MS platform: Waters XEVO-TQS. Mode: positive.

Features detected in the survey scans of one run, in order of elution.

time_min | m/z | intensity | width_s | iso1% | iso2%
2.33 | 222.379 | 2.5e6 | 14 | - | -
2.36 | 453.275 | 9.5e7 | 6 | - | -
2.36 | 453.403 | 9.5e7 | 6 | - | -
2.36 | 453.211 | 9.4e7 | 6 | - | -
2.36 | 453.531 | 9.1e7 | 6 | - | -
2.36 | 453.147 | 9.0e7 | 6 | - | -
2.36 | 453.595 | 8.7e7 | 6 | - | -
2.36 | 453.019 | 8.7e7 | 6 | - | -
2.36 | 452.955 | 8.6e7 | 6 | - | -
2.36 | 453.659 | 7.4e7 | 6 | - | -
2.36 | 453.787 | 7.3e7 | 6 | - | -
2.36 | 453.723 | 7.0e7 | 6 | - | -
2.36 | 453.915 | 6.8e7 | 10 | - | -
2.36 | 452.891 | 6.4e7 | 6 | - | -
2.36 | 452.827 | 4.4e7 | 6 | - | -
2.36 | 511.282 | 4.2e7 | 6 | - | -
2.36 | 511.346 | 4.1e7 | 6 | - | -
2.36 | 511.410 | 4.1e7 | 6 | - | -
2.36 | 511.218 | 3.9e7 | 6 | - | -
2.36 | 511.154 | 3.8e7 | 6 | - | -
2.36 | 511.090 | 3.8e7 | 6 | - | -
2.36 | 511.026 | 3.7e7 | 6 | - | -
2.36 | 511.474 | 3.6e7 | 6 | - | -
2.36 | 454.107 | 3.5e7 | 6 | - | -
2.36 | 454.427 | 3.5e7 | 6 | - | -
2.36 | 454.171 | 3.4e7 | 6 | - | -
2.36 | 511.539 | 3.3e7 | 6 | - | -
2.36 | 475.364 | 3.2e7 | 6 | - | -
2.36 | 475.300 | 3.1e7 | 6 | - | -
2.36 | 475.044 | 3.1e7 | 6 | - | -
2.36 | 454.235 | 3.0e7 | 6 | - | -
2.36 | 510.962 | 3.0e7 | 6 | - | -
2.36 | 475.236 | 2.9e7 | 6 | - | -
2.36 | 511.795 | 2.9e7 | 6 | - | -
2.36 | 475.428 | 2.9e7 | 6 | - | -
2.36 | 475.108 | 2.9e7 | 6 | - | -
2.36 | 454.299 | 2.8e7 | 6 | - | -
2.36 | 511.731 | 2.8e7 | 6 | - | -
2.36 | 475.556 | 2.8e7 | 6 | - | -
2.36 | 454.364 | 2.8e7 | 6 | - | -
2.36 | 474.916 | 2.7e7 | 6 | - | -
2.36 | 454.492 | 2.7e7 | 6 | - | -
2.36 | 454.620 | 2.6e7 | 6 | - | -
2.36 | 454.556 | 2.6e7 | 6 | - | -
2.36 | 454.748 | 2.5e7 | 6 | - | -
2.36 | 475.172 | 2.5e7 | 6 | - | -
2.36 | 510.898 | 2.4e7 | 6 | - | -
2.36 | 475.620 | 2.3e7 | 6 | - | -
2.36 | 474.980 | 2.3e7 | 6 | - | -
2.36 | 475.492 | 2.3e7 | 6 | - | -
2.36 | 452.763 | 2.3e7 | 6 | - | -
2.36 | 475.940 | 2.1e7 | 8 | - | -
2.36 | 475.684 | 2.0e7 | 6 | - | -
2.36 | 475.812 | 2.0e7 | 12 | - | -
2.36 | 454.684 | 1.8e7 | 6 | - | -
2.36 | 476.004 | 1.4e7 | 10 | - | -
2.36 | 510.834 | 1.3e7 | 6 | - | -
2.36 | 476.068 | 1.2e7 | 14 | - | -
2.36 | 476.581 | 8.7e6 | 6 | - | -
2.36 | 476.453 | 7.4e6 | 16 | - | -
2.36 | 174.031 | 2.2e6 | 22 | - | -
2.40 | 183.893 | 4.1e6 | 33 | - | -
2.40 | 269.445 | 2.9e6 | 33 | - | -
2.43 | 139.898 | 1.0e7 | 14 | - | -
2.43 | 139.770 | 9.1e6 | 18 | - | -
2.43 | 139.834 | 8.4e6 | 18 | - | -
2.43 | 140.090 | 8.4e6 | 14 | - | -
2.43 | 139.706 | 8.0e6 | 16 | - | -
2.43 | 139.577 | 7.2e6 | 20 | - | -
2.43 | 226.670 | 5.5e6 | 10 | - | -
2.43 | 140.346 | 5.1e6 | 12 | - | -
2.43 | 166.923 | 3.4e6 | 12 | - | -
2.43 | 250.619 | 2.1e6 | 8 | - | -
2.46 | 226.221 | 1.5e7 | 6 | - | -
2.46 | 226.285 | 1.5e7 | 6 | - | -
2.46 | 225.837 | 1.5e7 | 6 | - | -
2.46 | 226.157 | 1.5e7 | 6 | - | -
2.46 | 225.965 | 1.4e7 | 6 | - | -
2.46 | 226.029 | 1.4e7 | 6 | - | -
2.46 | 226.093 | 1.3e7 | 6 | - | -
2.46 | 226.349 | 1.3e7 | 6 | - | -
2.46 | 225.901 | 1.1e7 | 6 | - | -
2.46 | 226.542 | 9.9e6 | 6 | - | -
2.46 | 226.413 | 9.4e6 | 6 | - | -
2.46 | 226.477 | 8.0e6 | 6 | - | -
2.46 | 167.243 | 5.3e6 | 18 | - | -
2.46 | 167.051 | 4.3e6 | 14 | - | -
2.46 | 166.859 | 4.0e6 | 16 | - | -
2.46 | 166.987 | 3.9e6 | 12 | - | -
2.46 | 233.393 | 3.2e6 | 12 | - | -
2.46 | 125.296 | 2.4e6 | 18 | - | -
2.53 | 251.003 | 2.9e6 | 55 | - | -
2.53 | 167.435 | 2.8e6 | 16 | - | -
2.53 | 252.860 | 2.4e6 | 47 | - | -
2.57 | 56.257 | 9.2e6 | 16 | - | -
2.57 | 184.533 | 3.8e6 | 14 | - | -
2.57 | 74.126 | 2.9e6 | 16 | - | -
2.57 | 285.197 | 2.7e6 | 35 | - | -
2.60 | 58.947 | 3.8e7 | 14 | - | -
2.60 | 180.883 | 3.8e7 | 216 | - | -
2.60 | 180.755 | 3.3e7 | 196 | - | -
2.60 | 179.474 | 3.1e7 | 14 | - | -
2.60 | 60.100 | 3.0e7 | 16 | - | -
2.60 | 59.844 | 2.6e7 | 16 | - | -
2.60 | 60.228 | 2.4e7 | 14 | - | -
2.60 | 59.651 | 2.3e7 | 16 | - | -
2.60 | 59.587 | 1.9e7 | 14 | - | -
2.60 | 60.356 | 1.9e7 | 12 | - | -
2.60 | 181.587 | 1.1e7 | 14 | - | -
2.60 | 60.420 | 9.2e6 | 16 | - | -
2.60 | 180.179 | 8.8e6 | 14 | - | -
2.60 | 56.065 | 7.5e6 | 14 | - | -
2.60 | 55.809 | 6.6e6 | 14 | - | -
2.60 | 180.115 | 6.3e6 | 39 | - | -
2.60 | 82.964 | 4.6e6 | 10 | - | -
2.60 | 221.931 | 4.3e6 | 10 | - | -
2.60 | 221.995 | 4.0e6 | 10 | - | -
2.60 | 83.092 | 3.9e6 | 10 | - | -
2.60 | 111.399 | 3.9e6 | 18 | - | -
2.60 | 221.867 | 3.8e6 | 10 | - | -
2.60 | 238.068 | 3.7e6 | 55 | - | -
2.60 | 61.124 | 3.7e6 | 16 | - | -
2.60 | 173.903 | 3.3e6 | 16 | - | -
2.60 | 61.253 | 3.2e6 | 31 | - | -
2.60 | 142.651 | 3.2e6 | 47 | - | -
2.60 | 222.315 | 3.2e6 | 10 | - | -
2.60 | 147.647 | 3.1e6 | 16 | - | -
2.60 | 150.336 | 2.7e6 | 16 | - | -
2.60 | 60.548 | 2.6e6 | 14 | - | -
2.60 | 147.711 | 2.6e6 | 16 | - | -
2.60 | 336.935 | 2.4e6 | 22 | - | -
2.63 | 59.075 | 4.1e7 | 14 | - | -
2.63 | 58.883 | 3.8e7 | 14 | - | -
2.63 | 58.755 | 3.3e7 | 14 | - | -
2.63 | 58.691 | 3.0e7 | 14 | - | -
2.63 | 58.627 | 2.7e7 | 14 | - | -
2.63 | 59.972 | 2.6e7 | 16 | - | -
2.63 | 60.292 | 2.6e7 | 14 | - | -
2.63 | 145.469 | 2.5e7 | 14 | - | -
2.63 | 59.395 | 2.2e7 | 14 | - | -
2.63 | 179.538 | 1.7e7 | 14 | - | -
2.63 | 59.523 | 1.5e7 | 14 | - | -
2.63 | 59.459 | 1.5e7 | 14 | - | -
2.63 | 147.454 | 1.3e7 | 14 | - | -
2.63 | 145.533 | 1.2e7 | 14 | - | -
2.63 | 56.129 | 8.2e6 | 14 | - | -
2.63 | 58.434 | 8.0e6 | 12 | - | -
2.63 | 55.937 | 7.2e6 | 14 | - | -
2.63 | 145.982 | 6.2e6 | 41 | - | -
2.63 | 83.284 | 5.1e6 | 8 | - | -
2.63 | 58.370 | 4.8e6 | 10 | - | -
2.63 | 222.187 | 4.8e6 | 10 | - | -
2.63 | 199.390 | 4.5e6 | 24 | - | -
2.63 | 222.123 | 4.4e6 | 10 | - | -
2.63 | 60.804 | 4.0e6 | 12 | - | -
2.63 | 236.403 | 3.6e6 | 18 | - | -
2.63 | 178.129 | 3.5e6 | 20 | - | -
2.63 | 56.385 | 3.4e6 | 10 | - | -
2.63 | 184.405 | 3.3e6 | 45 | - | -
2.63 | 196.957 | 3.1e6 | 24 | - | -
2.63 | 251.195 | 3.0e6 | 27 | - | -
2.63 | 197.277 | 2.9e6 | 14 | - | -
2.63 | 221.675 | 2.9e6 | 10 | - | -
2.63 | 157.957 | 2.6e6 | 20 | - | -
2.63 | 171.597 | 2.2e6 | 14 | - | -
2.67 | 59.011 | 3.8e7 | 16 | - | -
2.67 | 58.819 | 3.7e7 | 14 | - | -
2.67 | 59.203 | 3.7e7 | 16 | - | -
2.67 | 59.139 | 3.5e7 | 14 | - | -
2.67 | 59.331 | 3.2e7 | 14 | - | -
2.67 | 59.908 | 3.1e7 | 14 | - | -
2.67 | 59.267 | 3.0e7 | 16 | - | -
2.67 | 60.036 | 2.6e7 | 14 | - | -
2.67 | 59.779 | 2.6e7 | 14 | - | -
2.67 | 59.715 | 2.5e7 | 14 | - | -
2.67 | 58.563 | 2.0e7 | 14 | - | -
2.67 | 58.499 | 1.5e7 | 14 | - | -
2.67 | 55.745 | 7.5e6 | 16 | - | -
2.67 | 55.616 | 7.4e6 | 16 | - | -
2.67 | 56.193 | 7.1e6 | 12 | - | -
2.67 | 55.873 | 7.0e6 | 14 | - | -
2.67 | 145.789 | 6.0e6 | 16 | - | -
2.67 | 144.188 | 4.7e6 | 12 | - | -
2.67 | 144.124 | 4.6e6 | 14 | - | -
2.67 | 139.257 | 4.6e6 | 18 | - | -
2.67 | 222.251 | 4.4e6 | 10 | - | -
2.67 | 60.740 | 4.3e6 | 39 | - | -
2.67 | 60.612 | 4.2e6 | 14 | - | -
2.67 | 150.080 | 3.8e6 | 33 | - | -
2.67 | 60.932 | 3.6e6 | 14 | - | -
2.67 | 278.538 | 3.4e6 | 37 | - | -
2.67 | 279.562 | 2.9e6 | 45 | - | -
2.67 | 173.775 | 2.7e6 | 14 | - | -
2.67 | 251.259 | 2.7e6 | 29 | - | -
2.67 | 158.213 | 2.2e6 | 20 | - | -
2.67 | 152.962 | 2.0e6 | 16 | - | -
2.70 | 179.602 | 1.1e7 | 14 | - | -
2.70 | 181.972 | 1.1e7 | 12 | - | -
2.70 | 144.316 | 8.6e6 | 16 | - | -
2.70 | 182.484 | 7.5e6 | 10 | - | -
